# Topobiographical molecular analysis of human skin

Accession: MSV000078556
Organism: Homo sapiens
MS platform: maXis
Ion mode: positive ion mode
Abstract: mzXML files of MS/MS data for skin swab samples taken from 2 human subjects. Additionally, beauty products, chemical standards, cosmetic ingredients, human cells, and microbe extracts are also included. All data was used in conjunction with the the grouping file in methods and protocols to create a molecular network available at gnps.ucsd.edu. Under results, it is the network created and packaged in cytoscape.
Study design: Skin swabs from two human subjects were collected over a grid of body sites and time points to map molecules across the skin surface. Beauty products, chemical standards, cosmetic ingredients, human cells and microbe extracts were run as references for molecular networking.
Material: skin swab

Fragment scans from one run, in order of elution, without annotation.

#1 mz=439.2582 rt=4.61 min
91.061 -- 51, 173.133 -- 51, 181.016 -- 55, 195.102 -- 69, 198.113 -- 57, 199.130 -- 53, 215.144 -- 55, 269.046 -- 53, 437.243 -- 78, 437.271 -- 100

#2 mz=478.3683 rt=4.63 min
149.058 -- 13, 224.112 -- 14, 227.131 -- 12, 238.266 -- 13, 298.272 -- 36, 316.284 -- 100, 317.291 -- 33, 328.033 -- 13, 439.086 -- 13, 460.334 -- 14

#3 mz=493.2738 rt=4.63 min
101.061 -- 64, 144.071 -- 62, 156.111 -- 72, 191.142 -- 100, 203.111 -- 62, 255.180 -- 69, 293.182 -- 64, 341.065 -- 67, 491.262 -- 90, 491.304 -- 92

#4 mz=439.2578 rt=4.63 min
105.035 -- 96, 143.111 -- 68, 155.111 -- 53, 157.097 -- 51, 246.091 -- 53, 263.105 -- 51, 293.134 -- 55, 379.914 -- 53, 405.264 -- 55, 436.273 -- 100

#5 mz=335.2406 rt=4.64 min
106.033 -- 37, 127.080 -- 30, 149.058 -- 62, 150.062 -- 100, 211.099 -- 37, 238.106 -- 38, 263.127 -- 41, 312.271 -- 36, 332.316 -- 48, 333.169 -- 33

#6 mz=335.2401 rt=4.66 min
105.033 -- 23, 109.061 -- 29, 149.062 -- 41, 150.064 -- 100, 198.995 -- 24, 233.090 -- 21, 239.049 -- 21, 262.109 -- 22, 279.229 -- 26, 333.210 -- 22

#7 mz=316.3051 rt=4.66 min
105.034 -- 32, 149.060 -- 100, 150.063 -- 21, 162.130 -- 7, 169.109 -- 7, 171.096 -- 7, 190.124 -- 8, 280.266 -- 31, 281.265 -- 10, 296.685 -- 7

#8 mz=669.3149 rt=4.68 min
105.074 -- 48, 141.067 -- 64, 169.099 -- 80, 270.816 -- 57, 287.157 -- 64, 339.715 -- 57, 353.190 -- 100, 441.059 -- 55, 609.248 -- 55, 667.353 -- 54

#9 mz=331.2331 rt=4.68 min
105.032 -- 24, 143.111 -- 11, 149.059 -- 100, 150.064 -- 10, 171.102 -- 28, 189.109 -- 24, 195.099 -- 9, 279.198 -- 15, 293.215 -- 9, 295.183 -- 9

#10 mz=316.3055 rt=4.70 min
105.033 -- 10, 149.060 -- 25, 197.191 -- 8, 250.252 -- 18, 251.255 -- 5, 278.248 -- 8, 279.196 -- 5, 280.264 -- 100, 281.265 -- 27, 298.273 -- 14

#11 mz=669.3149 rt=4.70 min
128.062 -- 67, 154.080 -- 75, 169.105 -- 98, 209.137 -- 60, 227.148 -- 100, 228.144 -- 63, 250.819 -- 63, 298.276 -- 67, 316.282 -- 100, 514.664 -- 71

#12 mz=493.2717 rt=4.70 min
127.114 -- 72, 143.106 -- 86, 156.116 -- 81, 179.058 -- 69, 292.110 -- 81, 330.237 -- 75, 416.217 -- 81, 420.160 -- 75, 475.280 -- 78, 491.298 -- 100

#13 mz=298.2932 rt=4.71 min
112.075 -- 7, 126.096 -- 7, 250.251 -- 15, 257.245 -- 14, 261.223 -- 8, 262.251 -- 8, 278.248 -- 14, 280.264 -- 100, 281.266 -- 15, 296.209 -- 7

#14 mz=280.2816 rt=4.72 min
135.113 -- 79, 163.111 -- 100, 167.122 -- 60, 181.048 -- 63, 203.102 -- 63, 221.131 -- 58, 250.259 -- 60, 274.164 -- 63, 278.181 -- 100, 278.251 -- 60

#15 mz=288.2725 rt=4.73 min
106.086 -- 35, 107.089 -- 3, 118.925 -- 3, 149.136 -- 4, 176.985 -- 3, 184.180 -- 4, 227.201 -- 100, 228.203 -- 17, 243.136 -- 3, 252.200 -- 3

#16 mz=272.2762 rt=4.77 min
95.086 -- 7, 135.121 -- 6, 183.173 -- 6, 224.239 -- 20, 236.233 -- 11, 237.182 -- 8, 240.239 -- 7, 250.118 -- 9, 254.248 -- 100, 255.252 -- 29

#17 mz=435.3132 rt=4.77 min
137.010 -- 27, 139.051 -- 93, 196.142 -- 28, 217.068 -- 30, 227.122 -- 45, 300.116 -- 27, 307.163 -- 30, 415.243 -- 40, 416.240 -- 41, 433.256 -- 100

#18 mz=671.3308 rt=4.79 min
265.147 -- 18, 337.710 -- 13, 353.238 -- 15, 556.195 -- 13, 573.717 -- 14, 575.819 -- 14, 589.193 -- 13, 617.369 -- 14, 668.317 -- 16, 669.272 -- 100

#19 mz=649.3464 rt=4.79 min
155.067 -- 13, 287.165 -- 11, 307.185 -- 10, 337.104 -- 100, 337.238 -- 15, 338.108 -- 20, 365.131 -- 10, 467.230 -- 10, 513.334 -- 11, 649.345 -- 21

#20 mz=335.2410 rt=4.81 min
105.034 -- 42, 149.061 -- 91, 150.064 -- 100, 168.136 -- 30, 288.231 -- 25, 289.141 -- 26, 298.274 -- 26, 316.288 -- 41, 333.164 -- 26, 333.202 -- 74

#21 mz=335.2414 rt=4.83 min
105.035 -- 72, 149.059 -- 100, 149.097 -- 39, 150.066 -- 61, 168.139 -- 42, 193.085 -- 39, 316.031 -- 47, 316.282 -- 39, 333.160 -- 47, 333.206 -- 61

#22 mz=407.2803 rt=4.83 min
93.048 -- 18, 101.059 -- 19, 121.040 -- 55, 133.089 -- 16, 255.104 -- 18, 268.127 -- 21, 389.244 -- 100, 390.249 -- 22, 401.112 -- 17, 405.235 -- 21

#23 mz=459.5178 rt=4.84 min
111.053 -- 10, 194.076 -- 10, 209.119 -- 17, 221.115 -- 10, 225.085 -- 10, 230.249 -- 100, 231.249 -- 23, 277.214 -- 10, 304.118 -- 10, 304.204 -- 13

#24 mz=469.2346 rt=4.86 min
91.056 -- 54, 119.088 -- 46, 147.121 -- 59, 261.110 -- 71, 277.222 -- 46, 289.145 -- 41, 371.206 -- 43, 409.185 -- 100, 410.188 -- 43, 435.284 -- 48

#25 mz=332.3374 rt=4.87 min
105.033 -- 38, 120.909 -- 9, 149.060 -- 100, 150.064 -- 14, 155.105 -- 11, 279.236 -- 10, 289.101 -- 9, 294.213 -- 12, 297.202 -- 9, 330.228 -- 11

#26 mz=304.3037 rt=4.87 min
117.072 -- 34, 169.089 -- 39, 209.073 -- 32, 215.126 -- 38, 233.226 -- 34, 256.260 -- 36, 268.263 -- 76, 285.209 -- 53, 286.277 -- 100, 287.283 -- 61

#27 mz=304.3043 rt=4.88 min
105.033 -- 20, 107.089 -- 21, 113.060 -- 46, 122.082 -- 24, 133.100 -- 20, 193.116 -- 22, 228.102 -- 20, 256.259 -- 100, 268.264 -- 38, 286.276 -- 68

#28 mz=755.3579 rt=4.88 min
95.048 -- 100, 145.104 -- 71, 169.102 -- 73, 189.122 -- 63, 193.099 -- 90, 195.119 -- 59, 235.146 -- 67, 253.152 -- 59, 395.188 -- 84, 751.453 -- 82

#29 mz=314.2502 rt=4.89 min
95.084 -- 8, 105.034 -- 24, 149.059 -- 100, 150.062 -- 18, 191.104 -- 10, 233.080 -- 10, 259.207 -- 9, 261.183 -- 9, 279.191 -- 25, 298.283 -- 9

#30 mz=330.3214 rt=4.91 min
105.034 -- 33, 146.111 -- 7, 149.059 -- 100, 149.087 -- 7, 150.061 -- 8, 183.107 -- 9, 207.083 -- 7, 277.221 -- 7, 279.228 -- 9, 294.279 -- 23

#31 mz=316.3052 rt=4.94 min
95.084 -- 9, 105.033 -- 12, 109.101 -- 10, 149.060 -- 76, 150.062 -- 11, 171.101 -- 11, 280.263 -- 76, 281.269 -- 18, 298.273 -- 100, 299.277 -- 30

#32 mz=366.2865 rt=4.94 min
107.089 -- 26, 122.096 -- 22, 131.085 -- 22, 152.108 -- 21, 199.124 -- 21, 242.046 -- 21, 273.200 -- 20, 284.086 -- 22, 348.255 -- 100, 349.257 -- 43

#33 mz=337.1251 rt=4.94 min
111.082 -- 51, 164.077 -- 45, 165.057 -- 45, 166.100 -- 49, 215.058 -- 45, 232.089 -- 55, 255.168 -- 45, 261.148 -- 47, 319.170 -- 49, 335.224 -- 100

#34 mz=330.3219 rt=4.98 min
105.036 -- 25, 149.060 -- 62, 163.111 -- 8, 211.205 -- 12, 228.235 -- 8, 264.268 -- 18, 265.270 -- 8, 294.279 -- 100, 295.281 -- 38, 312.293 -- 21

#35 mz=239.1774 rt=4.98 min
91.057 -- 17, 105.035 -- 69, 105.072 -- 19, 106.039 -- 25, 112.086 -- 19, 163.075 -- 100, 164.081 -- 21, 230.097 -- 20, 237.028 -- 19, 237.150 -- 19

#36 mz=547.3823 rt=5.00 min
107.085 -- 22, 245.136 -- 27, 337.106 -- 22, 359.245 -- 47, 369.227 -- 60, 371.239 -- 27, 387.238 -- 100, 388.242 -- 31, 511.323 -- 31, 529.338 -- 74

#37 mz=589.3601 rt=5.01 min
213.112 -- 41, 227.128 -- 65, 383.207 -- 36, 397.223 -- 26, 401.216 -- 100, 402.221 -- 30, 415.232 -- 41, 553.301 -- 68, 554.305 -- 22, 571.310 -- 54

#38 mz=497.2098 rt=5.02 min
107.091 -- 37, 261.109 -- 100, 319.096 -- 37, 343.154 -- 41, 399.255 -- 40, 466.296 -- 36, 479.285 -- 36, 494.311 -- 41, 494.788 -- 36, 495.302 -- 42

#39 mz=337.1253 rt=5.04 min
131.972 -- 53, 151.114 -- 62, 177.095 -- 58, 205.125 -- 69, 231.093 -- 51, 300.130 -- 53, 308.666 -- 53, 335.060 -- 53, 335.187 -- 80, 335.220 -- 100

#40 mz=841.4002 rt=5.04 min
129.067 -- 72, 146.990 -- 61, 164.093 -- 70, 204.132 -- 63, 286.271 -- 100, 303.234 -- 63, 389.154 -- 80, 481.217 -- 91, 601.255 -- 74, 672.780 -- 67

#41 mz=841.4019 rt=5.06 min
157.069 -- 100, 159.086 -- 79, 173.096 -- 85, 221.135 -- 88, 279.181 -- 81, 361.171 -- 63, 417.150 -- 65, 481.218 -- 71, 541.239 -- 63, 781.333 -- 65

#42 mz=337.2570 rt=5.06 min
107.087 -- 39, 109.104 -- 46, 197.006 -- 49, 202.876 -- 39, 264.164 -- 41, 303.231 -- 49, 309.166 -- 44, 319.235 -- 41, 328.163 -- 41, 335.222 -- 100

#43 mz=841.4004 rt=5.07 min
95.048 -- 94, 105.072 -- 82, 133.105 -- 80, 155.086 -- 74, 221.131 -- 70, 226.130 -- 76, 421.196 -- 100, 481.230 -- 78, 542.240 -- 74, 601.262 -- 88

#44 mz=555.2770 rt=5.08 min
116.065 -- 69, 173.132 -- 100, 252.122 -- 72, 311.052 -- 77, 345.246 -- 72, 362.744 -- 69, 495.208 -- 79, 535.319 -- 87, 538.337 -- 74, 553.297 -- 82

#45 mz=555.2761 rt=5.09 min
117.069 -- 68, 131.086 -- 70, 145.101 -- 68, 227.127 -- 91, 261.109 -- 67, 379.248 -- 63, 399.210 -- 79, 495.224 -- 100, 538.351 -- 68, 553.308 -- 77

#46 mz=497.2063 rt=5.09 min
99.047 -- 39, 105.036 -- 42, 106.034 -- 49, 193.121 -- 60, 245.065 -- 58, 261.111 -- 100, 262.116 -- 55, 295.187 -- 67, 375.141 -- 51, 477.264 -- 45

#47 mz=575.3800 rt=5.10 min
227.127 -- 70, 261.109 -- 25, 369.228 -- 77, 370.230 -- 26, 387.236 -- 100, 388.242 -- 25, 415.231 -- 58, 539.320 -- 48, 557.332 -- 85, 558.332 -- 27

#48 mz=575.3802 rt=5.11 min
227.127 -- 66, 245.137 -- 31, 369.227 -- 45, 370.230 -- 24, 387.238 -- 100, 388.240 -- 26, 415.232 -- 48, 539.322 -- 46, 557.331 -- 68, 558.333 -- 25

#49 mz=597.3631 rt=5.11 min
112.084 -- 16, 125.096 -- 21, 137.059 -- 15, 137.097 -- 17, 227.123 -- 23, 256.121 -- 16, 379.213 -- 15, 418.251 -- 15, 560.343 -- 20, 595.344 -- 100

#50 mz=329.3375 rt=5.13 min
105.033 -- 20, 114.099 -- 9, 149.058 -- 61, 155.112 -- 11, 195.138 -- 9, 209.049 -- 8, 227.121 -- 8, 268.263 -- 100, 269.266 -- 37, 295.227 -- 8

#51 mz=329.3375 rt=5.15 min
105.034 -- 21, 143.054 -- 8, 149.060 -- 48, 212.016 -- 8, 268.264 -- 100, 269.266 -- 17, 270.267 -- 10, 288.125 -- 7, 291.241 -- 8, 327.198 -- 8

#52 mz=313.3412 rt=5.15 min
105.034 -- 39, 149.060 -- 100, 150.064 -- 15, 155.116 -- 11, 179.066 -- 11, 268.264 -- 73, 269.266 -- 14, 279.229 -- 16, 294.274 -- 33, 295.238 -- 15

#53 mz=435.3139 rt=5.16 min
106.075 -- 16, 107.087 -- 30, 119.085 -- 100, 120.087 -- 34, 133.062 -- 14, 135.082 -- 34, 281.140 -- 20, 282.143 -- 13, 415.214 -- 20, 416.214 -- 27

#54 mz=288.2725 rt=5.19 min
106.086 -- 100, 107.090 -- 11, 183.176 -- 9, 214.073 -- 3, 227.201 -- 58, 228.202 -- 13, 240.999 -- 3, 270.242 -- 18, 270.278 -- 16, 271.250 -- 4

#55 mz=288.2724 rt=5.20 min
88.076 -- 2, 106.087 -- 100, 107.090 -- 9, 183.175 -- 5, 227.201 -- 43, 228.204 -- 9, 270.242 -- 9, 270.277 -- 2, 271.246 -- 2

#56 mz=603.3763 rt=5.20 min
125.096 -- 16, 227.127 -- 54, 365.135 -- 39, 397.222 -- 65, 398.222 -- 21, 415.233 -- 100, 416.236 -- 19, 567.316 -- 41, 585.328 -- 43, 586.331 -- 21

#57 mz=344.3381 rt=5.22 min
105.033 -- 33, 163.076 -- 81, 164.078 -- 20, 225.223 -- 12, 278.280 -- 15, 279.286 -- 10, 308.293 -- 100, 309.298 -- 24, 310.296 -- 8, 326.305 -- 21

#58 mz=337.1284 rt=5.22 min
144.986 -- 6, 153.090 -- 7, 173.080 -- 6, 197.109 -- 6, 220.137 -- 6, 225.189 -- 6, 265.089 -- 7, 273.108 -- 6, 321.248 -- 7, 335.220 -- 100

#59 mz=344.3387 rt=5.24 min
105.033 -- 37, 109.103 -- 8, 163.075 -- 100, 164.079 -- 19, 225.223 -- 7, 277.270 -- 6, 278.285 -- 15, 308.295 -- 90, 309.300 -- 24, 326.310 -- 7

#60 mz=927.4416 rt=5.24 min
105.066 -- 57, 193.099 -- 54, 217.103 -- 57, 247.146 -- 59, 305.198 -- 60, 447.213 -- 58, 507.233 -- 64, 567.255 -- 57, 568.265 -- 60, 923.011 -- 100

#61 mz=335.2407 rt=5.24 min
105.034 -- 68, 135.011 -- 40, 149.060 -- 100, 150.062 -- 78, 201.084 -- 38, 262.222 -- 37, 263.243 -- 37, 269.170 -- 37, 277.183 -- 46, 333.207 -- 54

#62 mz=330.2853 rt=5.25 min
95.084 -- 11, 105.035 -- 29, 105.068 -- 15, 125.096 -- 9, 149.059 -- 100, 150.066 -- 10, 193.123 -- 12, 246.109 -- 9, 277.210 -- 12, 295.229 -- 19

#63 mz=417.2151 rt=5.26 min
107.085 -- 31, 119.086 -- 100, 135.082 -- 26, 167.096 -- 25, 191.071 -- 31, 348.144 -- 24, 363.243 -- 29, 381.219 -- 24, 415.207 -- 33, 415.242 -- 30

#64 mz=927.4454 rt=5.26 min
109.064 -- 26, 119.086 -- 21, 145.103 -- 23, 165.074 -- 24, 507.237 -- 41, 678.997 -- 22, 923.010 -- 100, 923.444 -- 23, 924.015 -- 35, 924.426 -- 26

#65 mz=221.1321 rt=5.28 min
99.081 -- 7, 104.998 -- 7, 105.034 -- 100, 106.037 -- 11, 109.100 -- 7, 137.098 -- 7, 151.055 -- 8, 163.076 -- 80, 176.088 -- 7, 221.132 -- 7

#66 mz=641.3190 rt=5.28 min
117.072 -- 66, 121.101 -- 57, 128.059 -- 51, 143.082 -- 100, 157.100 -- 55, 199.149 -- 72, 208.019 -- 35, 241.161 -- 35, 325.147 -- 36, 638.341 -- 46

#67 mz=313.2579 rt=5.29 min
105.033 -- 23, 149.060 -- 100, 149.094 -- 17, 150.065 -- 18, 155.106 -- 18, 249.229 -- 16, 255.231 -- 49, 268.264 -- 15, 277.210 -- 21, 295.226 -- 26

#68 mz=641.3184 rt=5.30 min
105.067 -- 68, 260.168 -- 72, 282.279 -- 92, 287.848 -- 64, 300.290 -- 66, 331.183 -- 78, 337.099 -- 70, 425.482 -- 60, 639.333 -- 74, 639.367 -- 100

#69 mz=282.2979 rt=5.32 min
91.055 -- 45, 109.100 -- 45, 121.102 -- 42, 153.127 -- 44, 184.200 -- 49, 215.139 -- 42, 252.270 -- 96, 253.271 -- 67, 264.268 -- 100, 265.274 -- 73

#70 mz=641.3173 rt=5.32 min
107.085 -- 24, 111.082 -- 24, 117.068 -- 27, 128.059 -- 28, 129.068 -- 32, 282.279 -- 73, 300.291 -- 100, 337.100 -- 26, 365.134 -- 26, 639.321 -- 29

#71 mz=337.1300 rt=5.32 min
105.031 -- 10, 194.777 -- 9, 231.057 -- 11, 233.998 -- 11, 238.996 -- 9, 277.214 -- 10, 290.173 -- 9, 315.236 -- 10, 320.286 -- 10, 335.220 -- 100

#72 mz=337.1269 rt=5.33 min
136.078 -- 13, 147.122 -- 12, 151.038 -- 13, 245.218 -- 14, 297.164 -- 13, 317.210 -- 14, 319.230 -- 13, 326.173 -- 13, 335.179 -- 21, 335.220 -- 100

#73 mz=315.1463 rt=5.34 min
105.034 -- 31, 106.037 -- 2, 149.060 -- 100, 150.063 -- 9, 177.092 -- 3, 282.204 -- 3, 313.317 -- 2

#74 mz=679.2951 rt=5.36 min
149.059 -- 5, 265.016 -- 5, 337.105 -- 45, 338.109 -- 18, 339.108 -- 6, 342.053 -- 5, 365.137 -- 100, 365.191 -- 5, 365.229 -- 5, 366.140 -- 21

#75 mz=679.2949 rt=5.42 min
131.090 -- 3, 269.147 -- 3, 337.105 -- 59, 338.106 -- 14, 339.112 -- 6, 347.706 -- 3, 365.136 -- 100, 366.142 -- 18, 367.137 -- 4, 368.259 -- 3

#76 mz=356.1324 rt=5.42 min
105.033 -- 31, 145.022 -- 3, 149.060 -- 100, 150.061 -- 4, 161.096 -- 3, 163.075 -- 3, 293.100 -- 2, 323.257 -- 3, 328.108 -- 3, 346.170 -- 2

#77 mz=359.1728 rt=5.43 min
105.034 -- 71, 106.036 -- 7, 115.035 -- 5, 149.061 -- 90, 150.062 -- 6, 163.076 -- 100, 164.078 -- 16, 216.138 -- 4, 243.201 -- 5, 340.214 -- 5

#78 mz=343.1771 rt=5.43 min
91.057 -- 4, 105.033 -- 28, 106.039 -- 4, 129.053 -- 4, 143.082 -- 4, 149.068 -- 5, 163.076 -- 100, 164.076 -- 17, 187.033 -- 4, 214.035 -- 4

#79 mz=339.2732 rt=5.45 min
105.033 -- 2, 141.960 -- 2, 337.105 -- 100, 337.227 -- 3

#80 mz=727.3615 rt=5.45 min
121.099 -- 44, 129.067 -- 34, 131.083 -- 42, 157.101 -- 47, 179.002 -- 34, 225.162 -- 68, 337.105 -- 45, 411.232 -- 100, 487.227 -- 40, 709.427 -- 35

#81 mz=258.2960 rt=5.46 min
125.095 -- 30, 143.108 -- 21, 163.076 -- 100, 164.080 -- 28, 171.100 -- 22, 179.005 -- 28, 217.135 -- 20, 225.183 -- 25, 240.267 -- 31, 241.276 -- 23

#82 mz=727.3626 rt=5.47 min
117.070 -- 66, 121.103 -- 69, 155.081 -- 69, 225.159 -- 95, 226.168 -- 61, 337.099 -- 100, 346.213 -- 67, 367.183 -- 81, 411.246 -- 67, 725.277 -- 67

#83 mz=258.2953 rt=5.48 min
101.953 -- 32, 105.034 -- 61, 163.076 -- 100, 164.079 -- 45, 177.164 -- 32, 208.074 -- 32, 217.118 -- 33, 219.139 -- 45, 231.160 -- 32, 240.267 -- 37

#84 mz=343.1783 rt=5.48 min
105.033 -- 74, 133.068 -- 9, 163.076 -- 100, 164.079 -- 46, 165.080 -- 14, 255.229 -- 17, 271.225 -- 11, 282.279 -- 10, 283.280 -- 11, 303.147 -- 9

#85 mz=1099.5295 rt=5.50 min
220.116 -- 63, 477.266 -- 59, 679.312 -- 70, 739.332 -- 59, 799.346 -- 88, 800.364 -- 81, 859.378 -- 90, 919.383 -- 88, 1095.520 -- 100, 1096.521 -- 98

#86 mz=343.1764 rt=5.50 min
101.096 -- 4, 105.033 -- 41, 163.076 -- 100, 164.081 -- 15, 188.974 -- 4, 203.136 -- 6, 255.231 -- 4, 264.199 -- 5, 265.027 -- 4, 283.024 -- 4

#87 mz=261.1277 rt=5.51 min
104.049 -- 57, 121.103 -- 55, 151.057 -- 64, 177.121 -- 52, 198.096 -- 61, 208.125 -- 68, 229.226 -- 55, 245.219 -- 52, 259.093 -- 57, 259.282 -- 100

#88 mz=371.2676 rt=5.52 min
125.096 -- 100, 127.112 -- 28, 143.110 -- 15, 153.088 -- 17, 171.102 -- 64, 177.087 -- 16, 189.113 -- 86, 227.127 -- 40, 337.236 -- 14, 369.261 -- 16

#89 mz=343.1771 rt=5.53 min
105.033 -- 30, 106.039 -- 5, 120.022 -- 5, 133.100 -- 4, 163.075 -- 100, 164.080 -- 10, 171.102 -- 4, 193.132 -- 4, 256.124 -- 5, 291.195 -- 14

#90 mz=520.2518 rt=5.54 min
105.033 -- 29, 149.060 -- 100, 150.062 -- 15, 163.077 -- 7, 184.073 -- 8, 193.086 -- 10, 293.102 -- 45, 295.101 -- 7, 337.129 -- 15, 517.314 -- 8

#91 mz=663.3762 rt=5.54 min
115.050 -- 27, 227.129 -- 47, 249.109 -- 59, 311.193 -- 28, 337.102 -- 80, 349.200 -- 100, 350.202 -- 27, 402.036 -- 27, 471.263 -- 32, 625.375 -- 28

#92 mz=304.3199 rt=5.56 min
113.056 -- 30, 145.041 -- 32, 146.056 -- 31, 193.135 -- 34, 205.096 -- 35, 212.236 -- 100, 219.143 -- 30, 227.178 -- 30, 231.075 -- 35, 264.205 -- 34

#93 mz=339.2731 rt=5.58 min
105.070 -- 3, 111.118 -- 3, 143.070 -- 4, 163.073 -- 5, 200.110 -- 4, 257.195 -- 4, 266.151 -- 4, 337.104 -- 100, 337.198 -- 5, 337.234 -- 6

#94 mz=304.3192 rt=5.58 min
91.053 -- 97, 141.091 -- 63, 151.077 -- 100, 163.080 -- 69, 181.056 -- 60, 212.048 -- 69, 212.236 -- 60, 271.170 -- 80, 286.184 -- 57, 289.178 -- 77

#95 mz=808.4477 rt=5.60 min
195.119 -- 35, 197.133 -- 36, 209.128 -- 42, 251.179 -- 49, 371.216 -- 35, 431.241 -- 45, 731.347 -- 100, 732.343 -- 42, 732.363 -- 51, 733.348 -- 35

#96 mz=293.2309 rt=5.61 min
139.113 -- 24, 151.112 -- 100, 152.114 -- 37, 159.119 -- 34, 191.143 -- 31, 209.126 -- 22, 247.204 -- 33, 257.189 -- 27, 275.199 -- 32, 277.221 -- 21

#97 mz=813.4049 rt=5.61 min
117.068 -- 54, 119.085 -- 72, 121.103 -- 41, 145.102 -- 44, 155.087 -- 45, 183.118 -- 41, 251.182 -- 100, 453.228 -- 42, 573.261 -- 59, 763.293 -- 45

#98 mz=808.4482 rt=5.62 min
105.074 -- 47, 143.085 -- 38, 197.131 -- 38, 251.180 -- 100, 311.202 -- 51, 431.244 -- 40, 491.269 -- 44, 731.345 -- 77, 732.350 -- 91, 733.345 -- 42

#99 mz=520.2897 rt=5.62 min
105.032 -- 30, 117.091 -- 10, 118.090 -- 10, 163.075 -- 100, 164.077 -- 15, 207.065 -- 9, 221.117 -- 21, 323.144 -- 12, 369.128 -- 9, 518.323 -- 8

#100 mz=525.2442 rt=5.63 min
135.117 -- 38, 143.108 -- 40, 195.141 -- 37, 199.172 -- 100, 489.354 -- 48, 507.363 -- 33, 522.316 -- 34, 522.357 -- 35, 523.290 -- 35, 523.370 -- 35

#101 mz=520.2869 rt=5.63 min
105.034 -- 32, 117.091 -- 11, 149.024 -- 10, 163.075 -- 100, 164.078 -- 26, 184.075 -- 23, 221.115 -- 15, 349.187 -- 11, 498.496 -- 14, 507.481 -- 10

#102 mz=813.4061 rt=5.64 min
119.085 -- 48, 131.087 -- 55, 171.122 -- 59, 195.120 -- 75, 196.119 -- 62, 251.183 -- 66, 262.077 -- 47, 312.205 -- 53, 599.098 -- 50, 811.485 -- 100

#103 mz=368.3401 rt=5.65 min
96.089 -- 12, 106.085 -- 12, 180.145 -- 12, 271.140 -- 15, 277.219 -- 16, 307.264 -- 100, 308.276 -- 27, 341.179 -- 13, 351.250 -- 17, 366.138 -- 95

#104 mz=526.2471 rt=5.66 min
119.085 -- 61, 184.076 -- 63, 258.120 -- 66, 303.106 -- 61, 339.170 -- 61, 403.160 -- 66, 409.118 -- 100, 415.113 -- 61, 507.499 -- 63, 508.252 -- 73

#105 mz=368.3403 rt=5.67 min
106.087 -- 9, 107.084 -- 8, 161.091 -- 8, 257.090 -- 8, 282.278 -- 10, 307.262 -- 69, 331.234 -- 10, 351.249 -- 12, 365.135 -- 12, 366.138 -- 100

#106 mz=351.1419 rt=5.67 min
151.094 -- 32, 177.924 -- 38, 195.124 -- 32, 221.118 -- 35, 235.170 -- 35, 275.205 -- 52, 293.136 -- 32, 309.187 -- 32, 332.230 -- 37, 349.200 -- 100

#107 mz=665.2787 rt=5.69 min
171.109 -- 6, 331.151 -- 6, 335.217 -- 6, 337.104 -- 65, 338.105 -- 9, 351.120 -- 100, 352.124 -- 18, 353.127 -- 6, 651.391 -- 7, 663.333 -- 6

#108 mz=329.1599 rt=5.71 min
91.055 -- 13, 105.033 -- 37, 119.049 -- 26, 149.059 -- 100, 150.062 -- 8, 155.142 -- 7, 163.075 -- 59, 164.076 -- 10, 293.215 -- 7, 327.227 -- 6

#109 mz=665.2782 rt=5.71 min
129.072 -- 5, 337.106 -- 69, 338.109 -- 19, 339.109 -- 5, 351.121 -- 100, 352.124 -- 31, 365.138 -- 8, 431.074 -- 6, 458.143 -- 5, 663.317 -- 6

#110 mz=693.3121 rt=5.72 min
186.153 -- 6, 351.119 -- 31, 352.125 -- 25, 365.136 -- 100, 366.144 -- 15, 373.224 -- 6, 395.233 -- 6, 489.363 -- 6, 691.351 -- 6, 691.412 -- 7

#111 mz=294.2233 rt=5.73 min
112.039 -- 53, 121.101 -- 39, 145.096 -- 47, 197.120 -- 40, 233.196 -- 45, 257.193 -- 49, 275.199 -- 49, 277.215 -- 100, 278.221 -- 44, 292.201 -- 71

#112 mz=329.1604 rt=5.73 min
105.032 -- 23, 119.048 -- 11, 149.060 -- 100, 163.076 -- 20, 165.095 -- 8, 209.119 -- 9, 286.285 -- 10, 293.214 -- 9, 295.229 -- 12, 310.171 -- 8

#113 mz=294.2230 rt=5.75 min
95.084 -- 44, 99.079 -- 42, 112.038 -- 42, 122.107 -- 46, 153.132 -- 65, 165.132 -- 47, 265.218 -- 100, 267.122 -- 49, 275.196 -- 67, 277.178 -- 54

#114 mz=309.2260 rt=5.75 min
105.070 -- 5, 119.085 -- 4, 123.044 -- 13, 193.123 -- 100, 194.127 -- 20, 205.124 -- 4, 247.206 -- 5, 263.199 -- 4, 291.197 -- 13, 293.211 -- 6

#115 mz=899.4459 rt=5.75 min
179.085 -- 100, 206.108 -- 69, 235.148 -- 75, 257.153 -- 69, 270.156 -- 75, 277.194 -- 98, 337.217 -- 100, 600.284 -- 75, 818.401 -- 78, 896.416 -- 63

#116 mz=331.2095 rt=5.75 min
105.034 -- 24, 137.064 -- 4, 149.059 -- 100, 150.062 -- 16, 173.128 -- 4, 192.122 -- 4, 209.125 -- 5, 249.063 -- 4, 271.118 -- 4, 314.178 -- 4

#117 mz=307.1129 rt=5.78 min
109.028 -- 12, 153.092 -- 22, 163.076 -- 19, 165.093 -- 20, 171.102 -- 12, 245.188 -- 20, 263.204 -- 16, 273.187 -- 12, 291.195 -- 100, 292.196 -- 18

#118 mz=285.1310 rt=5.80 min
105.034 -- 19, 106.033 -- 8, 135.120 -- 5, 149.063 -- 4, 155.044 -- 4, 163.075 -- 100, 164.075 -- 11, 197.017 -- 4, 217.197 -- 6, 251.202 -- 4
